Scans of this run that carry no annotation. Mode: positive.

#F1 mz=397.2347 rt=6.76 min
[m/z=81.080, rel=77; m/z=109.107, rel=97; m/z=116.072, rel=116; m/z=119.089, rel=90; m/z=120.092, rel=121; m/z=123.121, rel=82; m/z=126.036, rel=94; m/z=129.078, rel=70; m/z=137.091, rel=104; m/z=140.073, rel=59; m/z=145.028, rel=62; m/z=155.990, rel=75; m/z=179.059, rel=69; m/z=184.075, rel=70; m/z=205.054, rel=74; m/z=206.057, rel=79; m/z=210.971, rel=87; m/z=234.923, rel=96; m/z=235.069, rel=62; m/z=239.237, rel=69; m/z=244.059, rel=82; m/z=249.213, rel=70; m/z=266.115, rel=75; m/z=281.184, rel=79; m/z=296.296, rel=999; m/z=297.296, rel=205; m/z=307.129, rel=89; m/z=311.187, rel=69; m/z=314.245, rel=136; m/z=344.100, rel=84; m/z=350.266, rel=117; m/z=351.145, rel=87; m/z=379.309, rel=64; m/z=380.311, rel=96; m/z=395.221, rel=67; m/z=397.235, rel=112]

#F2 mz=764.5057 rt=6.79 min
[m/z=124.015, rel=123; m/z=142.031, rel=145; m/z=142.957, rel=104; m/z=143.076, rel=129; m/z=182.222, rel=121; m/z=184.075, rel=180; m/z=223.066, rel=111; m/z=235.045, rel=115; m/z=312.908, rel=110; m/z=313.052, rel=110; m/z=313.274, rel=999; m/z=313.340, rel=123; m/z=314.276, rel=166; m/z=315.284, rel=106; m/z=331.180, rel=123; m/z=333.202, rel=399; m/z=334.210, rel=137; m/z=343.171, rel=111; m/z=368.229, rel=147; m/z=371.149, rel=106; m/z=373.251, rel=143; m/z=391.249, rel=131; m/z=393.241, rel=188; m/z=394.236, rel=113; m/z=397.231, rel=123; m/z=398.297, rel=106; m/z=414.324, rel=110; m/z=418.262, rel=188; m/z=436.280, rel=281; m/z=440.224, rel=113; m/z=448.344, rel=137; m/z=454.290, rel=898; m/z=455.297, rel=229; m/z=456.292, rel=115; m/z=548.631, rel=113; m/z=604.709, rel=145]

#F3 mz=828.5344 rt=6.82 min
[m/z=54.903, rel=34; m/z=85.949, rel=23; m/z=104.114, rel=155; m/z=115.083, rel=26; m/z=117.098, rel=30; m/z=129.101, rel=25; m/z=175.133, rel=50; m/z=184.080, rel=32; m/z=220.134, rel=28; m/z=240.967, rel=24; m/z=271.850, rel=25; m/z=291.226, rel=24; m/z=313.278, rel=23; m/z=314.281, rel=23; m/z=355.213, rel=30; m/z=376.152, rel=23; m/z=431.415, rel=32; m/z=444.049, rel=26; m/z=454.288, rel=27; m/z=459.246, rel=255; m/z=459.334, rel=23; m/z=460.252, rel=98; m/z=479.323, rel=27; m/z=500.258, rel=37; m/z=510.568, rel=26; m/z=515.322, rel=24; m/z=518.321, rel=999; m/z=518.389, rel=99; m/z=518.474, rel=23; m/z=519.323, rel=431; m/z=519.441, rel=30; m/z=519.672, rel=24; m/z=520.328, rel=62; m/z=521.323, rel=28; m/z=638.281, rel=23; m/z=733.467, rel=24]

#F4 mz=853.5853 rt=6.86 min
[m/z=104.113, rel=139; m/z=105.117, rel=151; m/z=146.983, rel=154; m/z=183.140, rel=146; m/z=184.099, rel=144; m/z=185.077, rel=129; m/z=185.139, rel=144; m/z=252.080, rel=134; m/z=267.242, rel=156; m/z=276.864, rel=154; m/z=284.122, rel=156; m/z=337.100, rel=136; m/z=355.142, rel=158; m/z=357.142, rel=161; m/z=370.667, rel=158; m/z=371.099, rel=146; m/z=371.184, rel=185; m/z=394.340, rel=124; m/z=436.288, rel=136; m/z=459.245, rel=202; m/z=460.251, rel=173; m/z=489.371, rel=127; m/z=493.377, rel=183; m/z=496.346, rel=185; m/z=497.350, rel=214; m/z=518.319, rel=617; m/z=519.318, rel=192; m/z=537.306, rel=146; m/z=537.393, rel=166; m/z=544.333, rel=268; m/z=581.449, rel=163; m/z=592.260, rel=151; m/z=658.073, rel=139; m/z=843.178, rel=129; m/z=851.047, rel=139; m/z=853.582, rel=999]

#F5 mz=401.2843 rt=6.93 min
[m/z=95.095, rel=97; m/z=97.074, rel=106; m/z=131.096, rel=125; m/z=133.115, rel=95; m/z=135.090, rel=142; m/z=145.109, rel=106; m/z=149.113, rel=147; m/z=167.071, rel=99; m/z=169.016, rel=101; m/z=171.121, rel=151; m/z=173.095, rel=117; m/z=183.044, rel=106; m/z=195.115, rel=88; m/z=197.033, rel=125; m/z=199.195, rel=88; m/z=202.124, rel=117; m/z=209.133, rel=142; m/z=212.150, rel=119; m/z=215.140, rel=138; m/z=221.076, rel=127; m/z=227.155, rel=155; m/z=250.105, rel=112; m/z=250.164, rel=110; m/z=267.141, rel=114; m/z=287.196, rel=110; m/z=289.762, rel=125; m/z=296.291, rel=151; m/z=303.084, rel=142; m/z=334.197, rel=114; m/z=340.165, rel=110; m/z=343.126, rel=86; m/z=347.189, rel=95; m/z=358.092, rel=138; m/z=359.244, rel=101; m/z=363.192, rel=91; m/z=401.286, rel=999]

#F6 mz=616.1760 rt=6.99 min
[m/z=88.061, rel=80; m/z=114.975, rel=82; m/z=117.097, rel=65; m/z=131.089, rel=63; m/z=137.064, rel=88; m/z=142.091, rel=82; m/z=164.922, rel=69; m/z=184.074, rel=81; m/z=261.181, rel=67; m/z=262.142, rel=82; m/z=266.135, rel=95; m/z=290.165, rel=69; m/z=293.074, rel=95; m/z=295.902, rel=69; m/z=301.216, rel=127; m/z=302.218, rel=81; m/z=318.783, rel=80; m/z=319.224, rel=466; m/z=320.217, rel=72; m/z=321.240, rel=73; m/z=338.262, rel=69; m/z=347.216, rel=84; m/z=367.214, rel=69; m/z=413.201, rel=65; m/z=414.220, rel=63; m/z=466.253, rel=66; m/z=492.323, rel=77; m/z=498.178, rel=72; m/z=504.348, rel=65; m/z=542.142, rel=63; m/z=555.177, rel=89; m/z=557.161, rel=302; m/z=558.159, rel=130; m/z=597.327, rel=70; m/z=614.188, rel=124; m/z=616.179, rel=999]

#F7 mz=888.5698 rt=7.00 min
[m/z=86.104, rel=52; m/z=90.013, rel=55; m/z=104.080, rel=64; m/z=104.114, rel=104; m/z=156.044, rel=50; m/z=279.009, rel=45; m/z=289.099, rel=41; m/z=297.878, rel=48; m/z=349.133, rel=41; m/z=365.211, rel=40; m/z=365.340, rel=41; m/z=389.201, rel=43; m/z=412.454, rel=56; m/z=441.256, rel=49; m/z=478.093, rel=48; m/z=485.258, rel=176; m/z=487.277, rel=49; m/z=505.300, rel=50; m/z=518.319, rel=54; m/z=537.383, rel=61; m/z=538.390, rel=40; m/z=539.424, rel=46; m/z=541.245, rel=50; m/z=542.318, rel=44; m/z=544.337, rel=999; m/z=545.340, rel=365; m/z=545.452, rel=45; m/z=546.341, rel=109; m/z=569.248, rel=55; m/z=572.150, rel=46; m/z=585.070, rel=49; m/z=609.314, rel=39; m/z=637.910, rel=41; m/z=671.363, rel=40; m/z=678.412, rel=39; m/z=801.017, rel=38]

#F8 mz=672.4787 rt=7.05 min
[m/z=144.067, rel=101; m/z=162.146, rel=81; m/z=184.078, rel=141; m/z=264.118, rel=68; m/z=269.192, rel=76; m/z=279.254, rel=92; m/z=287.769, rel=67; m/z=289.217, rel=67; m/z=307.161, rel=81; m/z=310.914, rel=67; m/z=311.166, rel=114; m/z=317.212, rel=82; m/z=319.220, rel=104; m/z=320.222, rel=109; m/z=321.241, rel=67; m/z=325.139, rel=93; m/z=325.730, rel=73; m/z=326.215, rel=86; m/z=335.219, rel=79; m/z=337.148, rel=68; m/z=341.208, rel=113; m/z=349.235, rel=128; m/z=359.180, rel=71; m/z=365.208, rel=94; m/z=373.163, rel=70; m/z=376.244, rel=999; m/z=376.333, rel=168; m/z=377.181, rel=122; m/z=377.244, rel=475; m/z=377.299, rel=105; m/z=378.250, rel=98; m/z=381.208, rel=72; m/z=479.327, rel=86; m/z=611.371, rel=79; m/z=616.190, rel=96; m/z=617.332, rel=72]

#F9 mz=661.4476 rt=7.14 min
[m/z=129.112, rel=104; m/z=149.138, rel=131; m/z=184.080, rel=703; m/z=186.074, rel=124; m/z=196.116, rel=115; m/z=203.112, rel=113; m/z=297.192, rel=108; m/z=299.187, rel=151; m/z=306.214, rel=122; m/z=313.270, rel=104; m/z=317.208, rel=480; m/z=318.217, rel=207; m/z=325.208, rel=131; m/z=326.226, rel=158; m/z=337.104, rel=126; m/z=338.266, rel=138; m/z=339.173, rel=135; m/z=339.250, rel=108; m/z=343.223, rel=350; m/z=346.253, rel=122; m/z=350.137, rel=122; m/z=351.216, rel=110; m/z=359.183, rel=180; m/z=365.212, rel=257; m/z=367.224, rel=185; m/z=367.299, rel=144; m/z=368.241, rel=108; m/z=382.280, rel=117; m/z=389.206, rel=108; m/z=475.293, rel=140; m/z=479.976, rel=142; m/z=565.172, rel=106; m/z=617.187, rel=230; m/z=618.177, rel=140; m/z=640.322, rel=120; m/z=661.450, rel=999]

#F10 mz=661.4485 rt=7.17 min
[m/z=65.059, rel=117; m/z=104.117, rel=163; m/z=108.059, rel=179; m/z=145.112, rel=147; m/z=161.138, rel=115; m/z=184.077, rel=324; m/z=199.140, rel=140; m/z=257.235, rel=122; m/z=265.993, rel=131; m/z=294.099, rel=129; m/z=315.200, rel=126; m/z=316.187, rel=115; m/z=317.209, rel=999; m/z=317.301, rel=161; m/z=317.826, rel=138; m/z=318.210, rel=115; m/z=330.209, rel=129; m/z=349.211, rel=133; m/z=366.448, rel=156; m/z=367.186, rel=124; m/z=367.222, rel=335; m/z=368.231, rel=457; m/z=369.230, rel=115; m/z=371.242, rel=122; m/z=389.202, rel=115; m/z=414.228, rel=110; m/z=436.309, rel=110; m/z=468.269, rel=126; m/z=483.196, rel=152; m/z=554.135, rel=135; m/z=588.522, rel=113; m/z=618.203, rel=129; m/z=621.068, rel=110; m/z=649.039, rel=129; m/z=659.135, rel=168; m/z=661.447, rel=567]

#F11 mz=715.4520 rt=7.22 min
[m/z=86.102, rel=95; m/z=87.108, rel=80; m/z=109.107, rel=83; m/z=117.103, rel=95; m/z=146.988, rel=83; m/z=233.114, rel=85; m/z=277.202, rel=111; m/z=311.265, rel=101; m/z=317.206, rel=131; m/z=321.142, rel=113; m/z=349.209, rel=111; m/z=350.218, rel=158; m/z=365.140, rel=122; m/z=367.224, rel=158; m/z=368.232, rel=231; m/z=369.231, rel=165; m/z=371.158, rel=175; m/z=371.221, rel=171; m/z=372.220, rel=77; m/z=374.170, rel=78; m/z=375.155, rel=95; m/z=386.169, rel=78; m/z=389.211, rel=92; m/z=397.232, rel=90; m/z=404.211, rel=81; m/z=413.088, rel=78; m/z=417.296, rel=78; m/z=418.263, rel=122; m/z=421.233, rel=999; m/z=422.237, rel=171; m/z=423.241, rel=92; m/z=423.426, rel=87; m/z=483.261, rel=80; m/z=487.237, rel=80; m/z=613.014, rel=91; m/z=697.379, rel=81]

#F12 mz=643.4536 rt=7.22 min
[m/z=95.097, rel=215; m/z=184.077, rel=123; m/z=187.149, rel=126; m/z=243.287, rel=165; m/z=269.104, rel=126; m/z=285.115, rel=121; m/z=299.197, rel=112; m/z=300.161, rel=210; m/z=305.043, rel=130; m/z=316.876, rel=158; m/z=317.210, rel=917; m/z=318.210, rel=238; m/z=320.218, rel=142; m/z=325.218, rel=128; m/z=330.245, rel=123; m/z=335.256, rel=121; m/z=337.261, rel=119; m/z=341.120, rel=133; m/z=348.183, rel=123; m/z=348.287, rel=130; m/z=349.145, rel=140; m/z=349.236, rel=999; m/z=350.240, rel=354; m/z=351.171, rel=114; m/z=365.196, rel=114; m/z=367.226, rel=238; m/z=367.281, rel=199; m/z=371.173, rel=149; m/z=373.242, rel=133; m/z=443.091, rel=119; m/z=508.128, rel=117; m/z=531.563, rel=119; m/z=569.277, rel=119; m/z=579.314, rel=114; m/z=615.186, rel=119; m/z=622.307, rel=128]

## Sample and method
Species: Mus musculus
Mass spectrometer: maXis
Study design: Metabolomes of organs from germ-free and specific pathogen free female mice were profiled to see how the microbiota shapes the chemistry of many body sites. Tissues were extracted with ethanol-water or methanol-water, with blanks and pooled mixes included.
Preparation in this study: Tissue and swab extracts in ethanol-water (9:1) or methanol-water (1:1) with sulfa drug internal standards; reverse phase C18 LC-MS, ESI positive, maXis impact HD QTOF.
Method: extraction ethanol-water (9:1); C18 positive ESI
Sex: female
Extract: ethanol-water (9:1)
Genotype: germ free
Health: healthy
Data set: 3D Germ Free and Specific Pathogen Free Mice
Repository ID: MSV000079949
